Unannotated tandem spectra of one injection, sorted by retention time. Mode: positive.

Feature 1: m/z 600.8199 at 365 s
Product m/z | RelativeIntensity
383.229 | 999
229.155 | 722
411.224 | 292
247.118 | 285
275.113 | 265
211.144 | 235
286.178 | 209
217.134 | 187
312.155 | 173
384.233 | 165
245.129 | 157
183.148 | 153
230.157 | 123
326.207 | 116
155.083 | 108
136.076 | 93
399.201 | 89
294.144 | 86

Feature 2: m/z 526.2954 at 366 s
Product m/z | RelativeIntensity
245.114 | 999
342.181 | 353
197.165 | 262
455.264 | 254
225.159 | 137
120.081 | 125
427.270 | 125
472.290 | 113
343.183 | 105
246.117 | 95
217.133 | 89
195.113 | 85
456.271 | 81
358.212 | 66
98.098 | 56
314.188 | 51
486.270 | 50
167.118 | 46

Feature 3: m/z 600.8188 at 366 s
Product m/z | RelativeIntensity
383.229 | 999
229.155 | 845
247.119 | 387
211.144 | 344
275.114 | 299
411.223 | 295
245.131 | 255
384.231 | 224
312.154 | 215
286.175 | 209
183.148 | 182
217.134 | 158
360.191 | 147
326.206 | 146
155.083 | 106
230.158 | 96
372.171 | 95
294.146 | 93

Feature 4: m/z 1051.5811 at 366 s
Product m/z | RelativeIntensity
583.323 | 999
827.430 | 791
245.113 | 550
828.434 | 374
584.327 | 308
455.263 | 265
807.475 | 177
1051.583 | 175
225.159 | 152
342.179 | 149
373.172 | 129
808.483 | 115
829.440 | 112
456.267 | 94
555.328 | 84
355.162 | 71
322.212 | 71
585.331 | 55

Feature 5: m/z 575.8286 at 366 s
Product m/z | RelativeIntensity
344.182 | 999
227.102 | 674
197.164 | 540
455.264 | 512
342.181 | 494
225.159 | 361
199.107 | 309
229.117 | 259
472.293 | 208
345.187 | 187
456.268 | 183
427.268 | 177
247.129 | 163
98.096 | 149
555.329 | 142
245.129 | 136
343.183 | 106
217.132 | 101

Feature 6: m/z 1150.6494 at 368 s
Product m/z | RelativeIntensity
583.323 | 999
926.500 | 644
927.503 | 432
584.326 | 373
807.476 | 343
1150.654 | 295
455.264 | 199
344.182 | 196
808.480 | 172
225.159 | 113
472.240 | 102
342.181 | 92
928.507 | 85
454.230 | 74
585.326 | 71
809.483 | 70
555.329 | 64
456.269 | 62

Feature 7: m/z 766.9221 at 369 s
Product m/z | RelativeIntensity
344.181 | 999
508.276 | 939
409.208 | 875
583.323 | 628
227.103 | 365
607.346 | 338
381.212 | 298
509.280 | 290
480.282 | 267
410.211 | 219
584.326 | 214
169.133 | 180
310.141 | 174
455.264 | 173
345.184 | 164
199.109 | 127
608.353 | 115
682.391 | 100

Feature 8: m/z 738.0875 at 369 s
Product m/z | RelativeIntensity
344.181 | 999
226.154 | 515
583.322 | 473
227.103 | 375
254.149 | 248
199.108 | 229
455.264 | 208
229.155 | 184
342.179 | 175
638.352 | 155
345.186 | 147
584.327 | 132
486.272 | 108
229.120 | 88
472.295 | 85
245.125 | 82
244.131 | 77
409.245 | 77

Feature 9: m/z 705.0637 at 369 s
Product m/z | RelativeIntensity
245.113 | 999
583.322 | 213
226.155 | 205
254.150 | 173
342.180 | 125
455.263 | 118
638.351 | 102
246.116 | 100
584.328 | 80
427.268 | 57
255.154 | 55
409.241 | 48
296.196 | 44
229.154 | 44
308.197 | 42
197.127 | 41
227.156 | 40
472.289 | 38

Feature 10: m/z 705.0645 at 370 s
Product m/z | RelativeIntensity
245.114 | 999
583.321 | 294
226.154 | 282
254.150 | 137
342.182 | 124
455.267 | 118
246.118 | 110
584.327 | 97
244.128 | 94
638.345 | 84
308.195 | 80
472.292 | 58
537.308 | 56
555.330 | 52
620.341 | 50
409.248 | 50
197.127 | 50
391.234 | 48

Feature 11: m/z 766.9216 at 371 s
Product m/z | RelativeIntensity
344.181 | 999
409.207 | 804
508.277 | 728
583.322 | 556
227.104 | 283
607.345 | 241
381.211 | 228
584.323 | 190
310.138 | 186
410.208 | 180
509.282 | 179
480.280 | 154
245.120 | 146
455.261 | 145
345.188 | 138
229.151 | 135
244.127 | 124
169.134 | 116

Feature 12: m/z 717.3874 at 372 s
Product m/z | RelativeIntensity
245.113 | 999
508.278 | 418
409.207 | 413
583.324 | 383
381.213 | 149
584.327 | 142
509.280 | 128
246.116 | 120
455.264 | 115
480.279 | 110
410.211 | 109
607.346 | 102
310.140 | 100
342.181 | 85
169.134 | 82
229.155 | 81
472.293 | 55
682.396 | 54

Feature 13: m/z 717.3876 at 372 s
Product m/z | RelativeIntensity
245.113 | 999
409.208 | 442
583.324 | 414
508.276 | 400
381.213 | 150
169.133 | 137
584.327 | 131
246.117 | 116
509.279 | 111
310.140 | 111
607.342 | 109
480.280 | 100
455.267 | 97
342.180 | 85
410.210 | 82
229.153 | 57
472.289 | 54
292.129 | 46

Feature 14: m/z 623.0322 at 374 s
Product m/z | RelativeIntensity
540.006 | 999
623.033 | 853
477.991 | 346
558.017 | 313
393.971 | 203
475.995 | 200
415.972 | 163
455.988 | 155
541.009 | 126
413.977 | 124
331.953 | 92
351.959 | 79
289.944 | 61
353.955 | 60
457.986 | 59
291.941 | 41
395.967 | 40
373.967 | 40

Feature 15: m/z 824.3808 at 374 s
Product m/z | RelativeIntensity
229.154 | 999
440.250 | 556
491.176 | 495
562.216 | 351
534.217 | 248
473.167 | 181
274.093 | 150
647.303 | 150
492.180 | 142
212.103 | 133
441.253 | 127
288.118 | 126
230.158 | 119
217.085 | 106
376.150 | 99
563.213 | 98
344.182 | 73
516.206 | 56

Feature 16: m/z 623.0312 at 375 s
Product m/z | RelativeIntensity
540.005 | 999
623.031 | 844
477.990 | 392
558.017 | 331
475.992 | 243
393.970 | 221
455.988 | 190
413.977 | 161
415.971 | 137
541.009 | 131
331.952 | 109
289.944 | 71
351.959 | 68
269.936 | 60
457.982 | 59
559.019 | 52
290.930 | 48
373.964 | 47

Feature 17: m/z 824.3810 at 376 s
Product m/z | RelativeIntensity
229.155 | 999
440.250 | 557
491.180 | 500
562.214 | 326
534.221 | 235
647.305 | 190
274.094 | 171
473.167 | 162
212.102 | 151
492.179 | 146
563.215 | 136
230.158 | 130
275.102 | 112
288.117 | 104
441.259 | 101
516.201 | 96
376.147 | 90
452.184 | 88

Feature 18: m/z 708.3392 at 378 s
Product m/z | RelativeIntensity
229.154 | 999
241.081 | 439
245.113 | 380
330.129 | 256
440.250 | 242
212.101 | 229
534.225 | 188
302.136 | 179
647.315 | 134
259.092 | 128
583.323 | 126
230.157 | 121
452.182 | 121
343.195 | 103
226.156 | 102
242.082 | 87
260.092 | 86
441.257 | 78

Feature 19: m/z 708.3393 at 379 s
Product m/z | RelativeIntensity
229.154 | 999
440.251 | 299
245.115 | 283
241.082 | 279
259.092 | 273
330.131 | 237
534.219 | 228
212.101 | 228
230.157 | 172
302.133 | 151
535.211 | 89
647.300 | 89
226.154 | 84
211.144 | 84
516.205 | 80
185.089 | 77
244.130 | 71
167.081 | 66

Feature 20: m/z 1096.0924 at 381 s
Product m/z | RelativeIntensity
344.184 | 999
345.183 | 272
583.325 | 265
926.499 | 229
245.112 | 210
472.241 | 160
409.241 | 149
927.495 | 125
227.104 | 122
948.475 | 118
455.260 | 117
638.345 | 115
949.491 | 112
848.456 | 95
584.341 | 77
215.136 | 75
991.049 | 73
120.083 | 72

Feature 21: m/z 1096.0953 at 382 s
Product m/z | RelativeIntensity
344.182 | 999
926.490 | 162
345.191 | 140
583.326 | 113
245.112 | 106
948.472 | 104
827.428 | 101
848.460 | 99
927.500 | 94
472.243 | 93
638.350 | 92
227.100 | 81
594.306 | 69
244.130 | 66
409.253 | 66
519.297 | 58
376.194 | 55
949.488 | 55

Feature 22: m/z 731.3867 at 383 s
Product m/z | RelativeIntensity
245.113 | 999
229.155 | 453
536.268 | 426
583.321 | 373
344.182 | 290
440.248 | 282
437.208 | 282
169.134 | 277
217.132 | 209
338.132 | 160
438.202 | 151
244.124 | 141
635.344 | 138
486.275 | 138
212.102 | 137
246.113 | 134
409.207 | 133
584.322 | 131

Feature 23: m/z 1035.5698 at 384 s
Product m/z | RelativeIntensity
245.113 | 999
827.428 | 278
583.321 | 225
246.116 | 123
828.435 | 122
638.350 | 110
584.329 | 86
848.451 | 76
1033.606 | 70
1032.609 | 68
373.168 | 56
849.447 | 51
639.356 | 48
537.299 | 47
829.429 | 41
455.258 | 40
519.294 | 37
355.161 | 36

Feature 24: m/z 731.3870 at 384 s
Product m/z | RelativeIntensity
229.154 | 999
245.112 | 808
406.194 | 397
583.330 | 379
344.181 | 331
437.203 | 276
440.257 | 246
244.128 | 219
227.103 | 217
384.213 | 211
536.267 | 210
120.080 | 191
409.204 | 180
169.130 | 180
212.102 | 174
584.320 | 168
217.137 | 168
400.180 | 166

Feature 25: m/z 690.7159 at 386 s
Product m/z | RelativeIntensity
245.113 | 999
229.155 | 697
583.321 | 328
227.068 | 314
406.194 | 192
440.250 | 160
455.268 | 136
298.106 | 123
342.180 | 122
534.218 | 118
638.355 | 105
230.159 | 102
212.103 | 101
246.113 | 99
584.318 | 93
133.085 | 74
427.263 | 67
358.211 | 66

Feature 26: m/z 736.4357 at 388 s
Product m/z | RelativeIntensity
406.194 | 999
407.195 | 265
307.125 | 190
229.154 | 67
244.128 | 46
308.131 | 37
213.123 | 36
245.118 | 35
133.084 | 31
167.082 | 31
215.137 | 28
177.114 | 27
229.119 | 23
211.139 | 21
522.181 | 21
230.161 | 20

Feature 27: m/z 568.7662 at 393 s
Product m/z | RelativeIntensity
186.123 | 999
284.124 | 633
397.206 | 362
201.123 | 288
312.155 | 272
133.086 | 202
214.117 | 180
369.213 | 178
155.080 | 154
141.101 | 140
496.276 | 136
177.111 | 128
169.097 | 127
230.112 | 118
285.128 | 102
127.086 | 94
229.154 | 90
296.100 | 90

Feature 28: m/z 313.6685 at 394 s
Product m/z | RelativeIntensity
273.134 | 999
206.055 | 314
274.137 | 202
301.128 | 108
178.060 | 98
116.071 | 71
207.054 | 53
302.131 | 53
269.128 | 42
231.090 | 35
156.101 | 33
194.120 | 27
217.068 | 25
205.069 | 23
132.101 | 23
145.050 | 23
160.053 | 23
189.049 | 22

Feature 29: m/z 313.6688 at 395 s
Product m/z | RelativeIntensity
273.135 | 999
206.056 | 363
274.137 | 135
116.070 | 128
301.127 | 107
178.060 | 105
188.049 | 48
205.070 | 47
275.141 | 46
302.134 | 42
207.056 | 35
183.154 | 29
239.176 | 29
132.100 | 29
217.071 | 27
182.058 | 21
145.048 | 21
153.092 | 21

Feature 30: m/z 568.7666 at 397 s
Product m/z | RelativeIntensity
186.123 | 999
284.123 | 637
397.208 | 425
201.122 | 370
312.155 | 368
214.118 | 237
369.213 | 207
141.102 | 156
169.096 | 146
133.086 | 121
256.130 | 114
468.279 | 101
496.273 | 101
266.149 | 100
155.080 | 91
300.155 | 90
285.128 | 82
428.145 | 82

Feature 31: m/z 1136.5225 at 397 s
Product m/z | RelativeIntensity
923.408 | 999
1136.526 | 962
825.437 | 468
924.421 | 457
397.208 | 281
284.121 | 248
709.394 | 246
610.324 | 215
1038.550 | 200
496.271 | 187
583.322 | 187
1039.545 | 177
229.155 | 155
344.178 | 149
826.445 | 145
245.112 | 144
640.297 | 133
497.276 | 132

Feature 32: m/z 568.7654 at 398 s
Product m/z | RelativeIntensity
186.123 | 999
284.124 | 651
201.123 | 404
397.208 | 316
312.157 | 284
214.120 | 225
369.212 | 216
169.096 | 178
496.276 | 169
141.102 | 148
187.129 | 119
177.111 | 110
330.165 | 94
256.129 | 91
266.150 | 91
127.087 | 89
398.210 | 86
155.081 | 81

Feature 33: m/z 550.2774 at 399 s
Product m/z | RelativeIntensity
230.112 | 999
337.223 | 530
359.160 | 367
155.082 | 340
183.149 | 283
365.219 | 257
177.113 | 234
133.087 | 222
231.117 | 210
213.088 | 194
252.136 | 184
338.226 | 152
506.227 | 120
360.164 | 110
240.172 | 94
244.130 | 93
366.225 | 91
224.135 | 82

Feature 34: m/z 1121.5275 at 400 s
Product m/z | RelativeIntensity
1121.529 | 999
1104.504 | 83
365.220 | 59
245.115 | 57
594.323 | 56
344.182 | 49
781.466 | 46
1105.505 | 45
366.219 | 43
595.331 | 42
337.219 | 41
827.420 | 32
538.221 | 30
244.133 | 26
1007.506 | 26
531.283 | 25
596.326 | 25
428.212 | 24

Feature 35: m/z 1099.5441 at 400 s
Product m/z | RelativeIntensity
594.323 | 999
365.218 | 838
337.223 | 388
230.112 | 331
595.332 | 202
359.160 | 131
366.218 | 112
344.181 | 109
360.163 | 109
183.148 | 107
229.153 | 75
440.252 | 69
870.434 | 69
231.117 | 62
660.297 | 55
577.290 | 51
577.318 | 48
926.483 | 48

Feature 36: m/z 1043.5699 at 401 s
Product m/z | RelativeIntensity
245.113 | 999
344.181 | 260
583.319 | 229
827.426 | 205
274.094 | 195
292.102 | 182
275.094 | 129
926.486 | 115
204.088 | 100
341.186 | 100
230.116 | 97
455.270 | 91
864.446 | 84
227.101 | 76
440.256 | 68
657.230 | 68
373.174 | 65
244.133 | 64

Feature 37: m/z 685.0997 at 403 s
Product m/z | RelativeIntensity
133.085 | 999
177.112 | 709
129.092 | 258
622.032 | 245
229.153 | 238
202.119 | 188
230.113 | 182
147.101 | 176
221.141 | 172
244.126 | 162
191.129 | 160
257.140 | 158
212.103 | 146
131.092 | 146
235.158 | 145
211.143 | 136
180.103 | 128
391.229 | 127

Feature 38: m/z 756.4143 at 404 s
Product m/z | RelativeIntensity
344.181 | 999
133.086 | 373
177.113 | 344
229.155 | 324
490.157 | 295
229.119 | 226
200.102 | 223
247.077 | 218
245.113 | 211
345.184 | 206
244.089 | 195
176.036 | 191
227.103 | 187
264.100 | 185
267.132 | 176
375.129 | 151
357.122 | 138
284.161 | 129

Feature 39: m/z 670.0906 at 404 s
Product m/z | RelativeIntensity
133.086 | 999
177.112 | 999
191.127 | 298
229.155 | 200
146.094 | 187
147.100 | 170
129.091 | 169
244.132 | 160
175.096 | 147
215.135 | 144
175.112 | 144
235.154 | 136
205.141 | 133
132.102 | 123
131.070 | 117
131.089 | 108
279.177 | 108
221.145 | 106

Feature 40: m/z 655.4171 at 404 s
Product m/z | RelativeIntensity
133.085 | 999
177.111 | 518
244.130 | 351
245.115 | 312
191.127 | 307
221.138 | 229
147.103 | 164
173.117 | 148
205.147 | 144
235.157 | 138
129.090 | 120
229.152 | 117
267.136 | 102
653.255 | 95
509.293 | 93
465.265 | 92
421.242 | 90
134.087 | 90

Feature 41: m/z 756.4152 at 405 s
Product m/z | RelativeIntensity
344.182 | 999
490.162 | 512
247.075 | 399
176.037 | 387
201.123 | 372
129.102 | 326
229.155 | 264
229.119 | 244
345.184 | 231
133.085 | 215
264.101 | 205
219.077 | 204
375.133 | 197
267.132 | 171
199.181 | 168
227.105 | 168
320.158 | 156
199.105 | 155

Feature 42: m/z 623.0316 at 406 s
Product m/z | RelativeIntensity
540.005 | 999
623.031 | 975
477.989 | 393
558.015 | 316
393.969 | 227
475.992 | 213
455.987 | 185
415.972 | 161
413.977 | 127
331.953 | 115
541.006 | 100
351.960 | 82
289.943 | 77
133.087 | 55
457.984 | 54
353.957 | 53
290.926 | 45
373.966 | 44

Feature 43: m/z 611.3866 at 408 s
Product m/z | RelativeIntensity
133.086 | 999
177.113 | 781
199.092 | 290
191.129 | 275
235.151 | 189
147.101 | 164
230.114 | 155
353.227 | 153
221.138 | 148
186.124 | 143
117.089 | 142
229.148 | 128
523.310 | 127
597.341 | 127
175.100 | 126
297.189 | 126
283.175 | 125
214.120 | 120

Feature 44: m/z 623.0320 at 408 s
Product m/z | RelativeIntensity
623.032 | 999
540.007 | 967
477.990 | 400
558.016 | 314
475.993 | 232
393.971 | 217
455.987 | 201
413.977 | 125
541.010 | 123
415.973 | 120
331.954 | 117
351.960 | 90
457.983 | 84
289.943 | 60
290.927 | 59
373.965 | 59
133.086 | 54
353.955 | 53

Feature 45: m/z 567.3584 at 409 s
Product m/z | RelativeIntensity
186.123 | 999
284.124 | 688
133.085 | 520
201.123 | 374
177.113 | 355
397.205 | 294
312.155 | 264
214.118 | 220
369.211 | 178
191.127 | 147
496.274 | 142
209.126 | 135
221.141 | 115
169.095 | 114
147.101 | 113
187.112 | 110
285.129 | 109
173.124 | 108

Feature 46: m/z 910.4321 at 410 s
Product m/z | RelativeIntensity
910.432 | 999
797.348 | 99
798.356 | 52
383.236 | 32
227.106 | 27
649.338 | 27
229.154 | 27
405.210 | 21
650.331 | 19
133.087 | 18
230.114 | 18
799.352 | 17
245.112 | 16
230.160 | 15
440.248 | 15
244.128 | 14
384.245 | 13
406.211 | 12

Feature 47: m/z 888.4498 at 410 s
Product m/z | RelativeIntensity
383.228 | 999
229.154 | 657
359.159 | 283
384.232 | 246
286.175 | 239
230.158 | 105
506.230 | 104
344.174 | 71
365.217 | 62
155.080 | 55
360.163 | 53
252.136 | 39
183.152 | 33
230.115 | 33
227.104 | 33
385.233 | 30
287.177 | 30
527.279 | 28

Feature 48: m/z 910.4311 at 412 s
Product m/z | RelativeIntensity
910.433 | 999
797.348 | 88
229.154 | 64
798.346 | 50
177.116 | 47
133.084 | 42
383.228 | 38
183.151 | 32
245.115 | 30
622.028 | 28
129.092 | 27
406.212 | 26
649.337 | 25
292.129 | 25
405.201 | 24
230.117 | 23
428.209 | 23
261.127 | 22

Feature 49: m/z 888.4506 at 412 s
Product m/z | RelativeIntensity
383.230 | 999
229.154 | 670
384.230 | 217
359.158 | 201
344.180 | 150
133.085 | 141
286.175 | 129
506.229 | 121
244.126 | 117
337.224 | 113
155.083 | 112
183.156 | 73
197.127 | 69
177.111 | 68
227.102 | 68
217.133 | 65
345.184 | 63
360.166 | 60

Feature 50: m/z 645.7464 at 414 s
Product m/z | RelativeIntensity
133.085 | 999
177.114 | 830
191.126 | 299
229.158 | 188
173.116 | 181
161.118 | 163
644.014 | 155
183.151 | 149
129.090 | 146
244.131 | 145
175.115 | 141
102.067 | 140
103.075 | 139
235.149 | 132
195.120 | 120
147.104 | 117
377.215 | 115
178.116 | 105

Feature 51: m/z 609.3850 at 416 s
Product m/z | RelativeIntensity
133.085 | 999
280.143 | 848
177.111 | 617
308.141 | 332
191.129 | 239
221.140 | 228
199.095 | 212
180.106 | 161
129.091 | 154
281.147 | 149
147.100 | 141
173.117 | 136
102.069 | 131
202.116 | 114
158.091 | 109
597.346 | 107
175.097 | 107
465.264 | 105

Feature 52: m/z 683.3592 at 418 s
Product m/z | RelativeIntensity
230.113 | 999
355.184 | 109
213.086 | 100
133.085 | 89
231.115 | 85
177.113 | 72
327.190 | 38
356.193 | 25
147.102 | 25
244.126 | 21
229.151 | 21

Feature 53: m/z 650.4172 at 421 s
Product m/z | RelativeIntensity
133.086 | 999
177.111 | 625
229.154 | 509
244.129 | 272
147.104 | 190
440.251 | 187
191.128 | 179
212.102 | 172
129.092 | 158
178.114 | 133
221.140 | 126
146.093 | 124
235.151 | 119
101.059 | 119
175.114 | 112
648.309 | 92
173.115 | 87
124.082 | 86

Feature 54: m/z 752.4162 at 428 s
Product m/z | RelativeIntensity
231.080 | 999
474.165 | 582
229.119 | 433
244.093 | 425
201.123 | 364
359.139 | 309
284.161 | 275
129.102 | 274
456.153 | 270
133.086 | 267
315.129 | 241
200.104 | 235
177.111 | 227
248.106 | 224
341.130 | 210
457.140 | 195
298.105 | 193
229.155 | 186

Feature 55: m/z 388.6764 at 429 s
Product m/z | RelativeIntensity
197.129 | 999
203.102 | 698
136.075 | 423
159.078 | 298
225.125 | 213
204.106 | 123
383.192 | 116
141.067 | 113
340.157 | 113
152.108 | 111
348.160 | 108
204.144 | 93
198.133 | 89
116.030 | 77
185.092 | 71
188.073 | 70
261.122 | 69
293.110 | 65

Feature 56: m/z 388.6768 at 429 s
Product m/z | RelativeIntensity
203.102 | 999
197.129 | 612
136.075 | 599
159.074 | 187
225.120 | 132
383.189 | 96
141.066 | 91
198.127 | 74
174.057 | 73
294.145 | 71
340.153 | 69
366.163 | 60
106.053 | 60
223.144 | 58
129.067 | 56
223.061 | 55
140.141 | 51
386.085 | 42

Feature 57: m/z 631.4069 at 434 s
Product m/z | RelativeIntensity
177.111 | 999
133.086 | 925
147.100 | 376
245.114 | 296
129.093 | 266
161.117 | 253
173.114 | 191
221.133 | 188
131.088 | 185
151.089 | 179
132.099 | 168
235.156 | 155
134.087 | 152
152.061 | 148
138.096 | 142
297.199 | 135
158.091 | 132
244.127 | 129

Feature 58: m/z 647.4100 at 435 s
Product m/z | RelativeIntensity
133.086 | 999
177.116 | 800
229.156 | 245
191.124 | 218
131.090 | 217
173.116 | 188
205.143 | 186
129.089 | 180
360.193 | 174
178.118 | 162
101.063 | 161
230.110 | 159
161.124 | 145
147.101 | 139
203.104 | 139
195.116 | 138
213.116 | 137
146.096 | 130

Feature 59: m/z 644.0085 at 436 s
Product m/z | RelativeIntensity
133.086 | 999
177.113 | 711
191.127 | 279
360.192 | 225
230.112 | 202
644.017 | 187
229.152 | 171
147.102 | 157
361.195 | 105
199.093 | 97
129.092 | 95
235.152 | 87
341.185 | 85
211.146 | 80
337.225 | 79
209.135 | 76
189.114 | 76
283.174 | 76

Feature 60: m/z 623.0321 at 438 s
Product m/z | RelativeIntensity
540.005 | 999
623.032 | 995
477.988 | 418
558.015 | 342
475.992 | 248
393.970 | 246
455.986 | 199
413.976 | 165
415.973 | 151
331.954 | 145
541.004 | 135
351.959 | 86
457.985 | 71
289.943 | 61
395.969 | 60
329.957 | 54
353.957 | 49
133.086 | 46

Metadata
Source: Cutibacterium acnes
Acquired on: maXis
Preparation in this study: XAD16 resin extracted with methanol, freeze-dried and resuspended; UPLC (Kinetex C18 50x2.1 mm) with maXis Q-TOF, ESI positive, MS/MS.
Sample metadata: setting: anaerobic; treatment: monoculture; extract: methanol-water (4:1); strain: KPA171202; method: C18 reversed phase, maXis Q-TOF, ESI positive; material: culture XAD16 extract; medium: BHI with XAD16
Study: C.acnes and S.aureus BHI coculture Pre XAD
